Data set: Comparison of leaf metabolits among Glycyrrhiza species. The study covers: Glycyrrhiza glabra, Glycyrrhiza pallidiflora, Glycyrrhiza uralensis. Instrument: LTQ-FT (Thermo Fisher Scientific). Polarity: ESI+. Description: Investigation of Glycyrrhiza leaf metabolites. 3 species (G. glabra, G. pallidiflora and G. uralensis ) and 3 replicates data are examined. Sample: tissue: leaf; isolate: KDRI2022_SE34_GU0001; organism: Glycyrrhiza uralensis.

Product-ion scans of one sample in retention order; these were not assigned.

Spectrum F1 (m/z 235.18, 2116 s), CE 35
86.09[100]

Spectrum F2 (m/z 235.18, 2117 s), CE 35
86.08[100]

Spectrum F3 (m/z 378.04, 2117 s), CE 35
309.98[100]

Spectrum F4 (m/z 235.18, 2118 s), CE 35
86.06[100]

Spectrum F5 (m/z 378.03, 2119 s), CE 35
309.97[100]

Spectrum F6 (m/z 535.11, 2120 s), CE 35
287.16[100]; 516.93[4]

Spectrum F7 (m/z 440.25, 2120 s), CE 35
294.91[100]; 258.94[58]; 243.12[23]; 276.87[18]; 162.94[17]; 240.94[16];
422.63[11]; 290.74[11]; 225.20[10]; 216.97[9]; 369.18[8]; 145.02[8];
273.08[8]; 370.26[7]; 255.10[7]; 222.93[7]; 207.18[4]; 198.98[3];
290.10[3]

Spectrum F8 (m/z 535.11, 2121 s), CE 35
287.10[100]; 517.18[6]; 329.16[3]

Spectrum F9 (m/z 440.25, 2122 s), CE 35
294.92[100]; 258.95[58]; 243.15[23]; 163.02[20]; 277.02[19]; 241.10[12];
422.66[12]; 217.01[11]; 225.11[10]; 272.95[10]; 290.74[9]; 145.01[8];
369.19[6]; 255.15[6]; 370.29[5]; 223.15[5]; 237.12[4]; 207.11[4];
199.01[3]; 404.84[3]

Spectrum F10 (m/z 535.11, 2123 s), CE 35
287.09[100]; 517.09[9]

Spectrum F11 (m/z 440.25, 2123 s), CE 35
294.94[100]; 258.93[58]; 243.18[25]; 162.95[18]; 240.97[15]; 277.07[14];
422.59[13]; 217.00[11]; 225.12[11]; 145.07[8]; 290.89[8]; 273.02[7];
370.29[7]; 290.23[6]; 276.43[6]; 255.18[5]; 207.25[5]; 223.08[5];
237.16[4]; 180.94[3]

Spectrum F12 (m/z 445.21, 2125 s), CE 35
333.09[100]; 313.18[22]
